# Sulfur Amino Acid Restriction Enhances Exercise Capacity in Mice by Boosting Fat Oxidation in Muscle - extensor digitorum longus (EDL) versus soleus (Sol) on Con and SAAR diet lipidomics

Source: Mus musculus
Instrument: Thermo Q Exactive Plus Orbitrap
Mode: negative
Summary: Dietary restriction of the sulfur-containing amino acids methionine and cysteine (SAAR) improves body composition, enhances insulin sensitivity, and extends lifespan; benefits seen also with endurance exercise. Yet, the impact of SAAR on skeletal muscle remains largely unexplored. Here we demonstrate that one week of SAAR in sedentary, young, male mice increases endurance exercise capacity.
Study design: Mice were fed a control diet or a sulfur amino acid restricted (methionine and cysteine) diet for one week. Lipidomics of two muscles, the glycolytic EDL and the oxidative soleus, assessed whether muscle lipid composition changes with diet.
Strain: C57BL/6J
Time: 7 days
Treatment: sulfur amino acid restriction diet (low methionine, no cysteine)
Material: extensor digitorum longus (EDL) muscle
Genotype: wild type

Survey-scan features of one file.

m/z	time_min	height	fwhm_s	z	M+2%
472.298	10.85	4.2e5	8	-	-
521.457	10.85	4.1e5	32	-	-
965.759	10.85	4.0e5	17	1	-
255.624	10.85	4.0e5	14	-	-
435.115	10.85	3.9e5	12	-	-
573.489	10.85	3.4e5	12	-	-
671.415	10.85	3.3e5	7	-	-
991.578	10.85	3.2e5	10	1	-
961.567	10.85	3.2e5	24	-	-
997.764	10.85	3.1e5	12	-	-
751.576	10.85	3.1e5	26	-	-
279.163	10.85	3.0e5	17	-	-
485.312	10.85	2.9e5	12	-	-
315.254	10.85	2.4e5	12	-	-
440.155	10.85	1.2e5	11	-	-
935.875	10.87	1.2e6	14	1	32
685.396	10.87	9.2e5	19	-	-
388.285	10.87	7.5e5	7	1	-
697.461	10.87	7.1e5	12	1	-
433.113	10.87	6.6e5	14	-	-
355.158	10.87	5.7e5	14	-	-
312.172	10.87	5.6e5	10	-	-
381.337	10.87	4.9e5	47	-	-
431.112	10.87	4.8e5	12	-	-
427.114	10.87	4.4e5	14	-	-
481.426	10.87	4.1e5	12	-	-
411.348	10.87	3.8e5	12	-	-
893.679	10.87	3.3e5	10	1	-
351.221	10.87	3.2e5	8	-	-
727.263	10.87	3.1e5	4	-	-
710.265	10.87	3.0e5	15	-	-
429.113	10.87	3.0e5	14	-	-
733.565	10.87	3.0e5	14	-	-
708.250	10.87	2.8e5	11	-	-
700.607	10.87	2.8e5	12	-	-
678.981	10.87	2.7e5	63	-	-
353.200	10.87	2.6e5	11	-	-
327.181	10.87	1.6e5	10	-	-
602.348	10.87	1.4e5	8	-	-
649.541	10.87	1.2e5	8	-	-
318.252	10.90	9.9e5	28	-	-
451.416	10.90	8.9e5	15	1	-
435.202	10.90	7.9e5	145	-	-
811.676	10.90	4.9e5	11	1	-
254.842	10.90	4.1e5	10	-	-
361.237	10.90	3.4e5	15	-	-
775.620	10.90	3.1e5	7	-	-
466.213	10.90	2.4e5	6	-	-
733.298	10.90	2.2e5	32	-	-
667.552	10.90	2.0e5	20	-	-
221.852	10.90	1.3e5	11	-	-
501.242	10.92	4.5e5	15	-	-
313.192	10.92	3.7e5	11	-	-
851.584	10.92	3.2e5	29	-	-
838.524	10.92	2.9e5	63	-	-
263.950	10.92	2.3e5	33	-	-
374.306	10.92	1.9e5	10	-	-
779.464	10.92	1.8e5	10	-	-
981.549	10.94	4.9e5	10	1	62
978.568	10.94	2.5e5	28	-	-
778.594	10.94	2.4e5	59	-	-
960.555	10.94	2.0e5	18	-	-
880.571	10.97	7.8e5	18	1	29
373.167	10.97	3.8e5	11	-	-
962.570	10.97	2.1e5	24	-	-
369.338	10.97	1.3e5	29	-	-
201.113	10.97	1.2e5	25	-	-
399.252	10.99	2.5e5	24	-	-
250.146	10.99	1.9e5	15	-	-
856.571	10.99	1.8e5	15	1	-
872.523	10.99	1.8e5	20	-	-
435.314	10.99	1.6e5	10	-	-
473.363	10.99	1.5e5	29	-	-
806.608	10.99	1.4e5	18	-	-
499.306	10.99	1.3e5	7	-	-
639.521	10.99	1.2e5	36	-	-
271.119	10.99	1.2e5	52	-	-
489.235	10.99	1.2e5	7	-	-
541.500	11.01	5.5e5	10	1	-
874.580	11.01	4.3e5	25	-	-
539.468	11.01	3.2e5	18	1	-
288.031	11.01	3.1e5	62	-	-
831.558	11.01	1.6e5	34	-	-
522.461	11.01	1.5e5	26	-	-
554.487	11.01	1.5e5	14	-	-
495.406	11.01	1.3e5	41	-	-
737.284	11.01	1.3e5	20	-	-
746.498	11.01	1.2e5	14	-	-
435.384	11.03	5.0e5	14	1	-
537.489	11.03	4.3e5	17	1	-
523.473	11.03	3.8e5	18	1	-
551.338	11.03	3.4e5	14	1	-
567.499	11.03	2.6e5	14	-	-
579.500	11.03	2.5e5	22	1	-
379.283	11.03	1.9e5	15	-	-
569.479	11.03	1.8e5	11	-	-
549.489	11.03	1.6e5	18	-	-
533.384	11.03	1.2e5	48	-	-
393.338	11.03	1.2e5	18	-	-
457.369	11.06	4.5e5	14	1	-
791.451	11.06	3.0e5	11	1	40
467.447	11.06	3.0e5	17	1	-
878.556	11.06	2.5e5	18	1	-
321.280	11.06	2.2e5	29	-	-
897.478	11.06	2.1e5	11	1	45
832.570	11.06	1.9e5	59	1	-
459.327	11.06	1.4e5	17	-	-
600.485	11.06	1.3e5	14	-	-
872.566	11.08	1.0e6	29	1	-
449.254	11.08	7.2e5	13	1	-
626.271	11.08	7.0e5	13	1	-
485.231	11.08	3.8e5	11	1	-
827.428	11.08	3.0e5	11	1	74
493.346	11.08	2.6e5	15	1	-
830.556	11.08	2.5e5	27	-	-
854.448	11.08	2.2e5	11	1	-
818.536	11.08	1.6e5	21	-	-
327.290	11.08	1.3e5	13	-	-
839.529	11.08	1.3e5	66	-	-
612.486	11.08	1.1e5	20	-	-
345.282	11.11	9.6e5	14	1	-
309.280	11.11	2.2e5	64	-	-
563.505	11.11	2.1e5	20	1	-
347.258	11.11	2.1e5	10	-	-
758.614	11.11	1.4e5	22	-	-
391.265	11.11	1.2e5	11	-	-
466.369	11.13	9.2e5	11	1	8
899.583	11.13	3.4e5	32	-	-
385.186	11.13	2.7e5	14	-	-
344.286	11.13	2.6e5	13	-	-
617.382	11.13	2.2e5	10	-	-
875.584	11.13	2.1e5	25	-	-
609.510	11.13	2.0e5	24	1	-
502.346	11.13	1.8e5	8	-	-
399.215	11.13	1.5e5	10	-	-
590.362	11.13	1.4e5	7	-	-
319.255	11.13	1.3e5	20	-	-
416.022	11.13	1.2e5	60	-	-
441.263	11.13	1.2e5	11	-	-
341.179	11.13	1.2e5	11	-	-
567.518	11.15	3.1e5	10	1	-
529.365	11.15	2.3e5	8	-	-
511.274	11.15	1.9e5	11	1	-
445.254	11.15	1.7e5	15	-	-
554.386	11.15	1.6e5	10	1	-
981.860	11.15	1.4e5	15	1	-
281.102	11.18	2.9e5	20	-	-
615.443	11.18	1.7e5	14	1	-
922.581	11.18	1.5e5	24	1	-
527.395	11.18	1.4e5	18	-	-
339.269	11.20	3.9e5	25	1	-
355.265	11.20	2.2e5	15	-	-
555.517	11.20	1.4e5	11	-	-
551.504	11.20	1.3e5	20	1	-
436.299	11.20	1.3e5	10	-	-
461.386	11.20	1.2e5	44	-	-
605.406	11.22	1.8e5	17	-	-
463.319	11.22	1.4e5	10	-	-
498.970	11.22	1.2e5	48	-	-
387.252	11.22	1.2e5	17	-	-
463.416	11.25	4.5e5	22	1	-
418.296	11.25	3.1e5	13	1	-
310.275	11.25	2.2e5	11	-	-
496.973	11.25	1.3e5	58	-	-
453.395	11.25	1.2e5	29	-	-
468.089	11.27	3.9e5	13	1	66
984.570	11.27	1.4e5	17	1	-
453.337	11.27	1.3e5	27	-	-
769.503	11.29	2.7e5	17	-	-
223.029	11.29	2.0e5	18	-	-
776.488	11.29	1.8e5	22	1	-
463.012	11.29	1.8e5	53	-	-
465.009	11.29	1.5e5	53	-	-
865.503	11.32	5.0e5	15	1	-
501.408	11.32	4.2e5	14	1	34
528.427	11.32	3.1e5	14	1	-
547.434	11.32	1.8e5	14	1	-
535.473	11.34	7.7e5	17	1	-
817.503	11.34	4.6e5	15	1	17
418.332	11.34	1.7e5	11	-	-
477.358	11.34	1.2e5	49	-	-
355.286	11.36	9.2e5	22	1	-
323.296	11.36	6.5e5	17	1	-
269.112	11.36	3.9e5	7	-	-
628.568	11.36	2.1e5	10	1	-
770.504	11.36	2.0e5	17	-	-
793.504	11.36	1.3e5	15	-	-
626.272	11.39	6.6e5	13	1	-
820.514	11.39	6.0e5	24	1	-
389.270	11.39	4.5e5	10	1	-
598.469	11.39	2.2e5	20	-	-
481.463	11.39	1.8e5	17	1	-
425.364	11.39	1.2e5	27	-	-
655.422	11.41	5.4e5	21	1	12
312.299	11.41	2.7e5	38	-	-
509.421	11.41	1.3e5	36	1	-
539.504	11.43	4.4e5	10	1	-
969.860	11.43	4.2e5	13	1	22
433.255	11.43	2.9e5	14	1	-
561.487	11.43	1.8e5	11	1	-
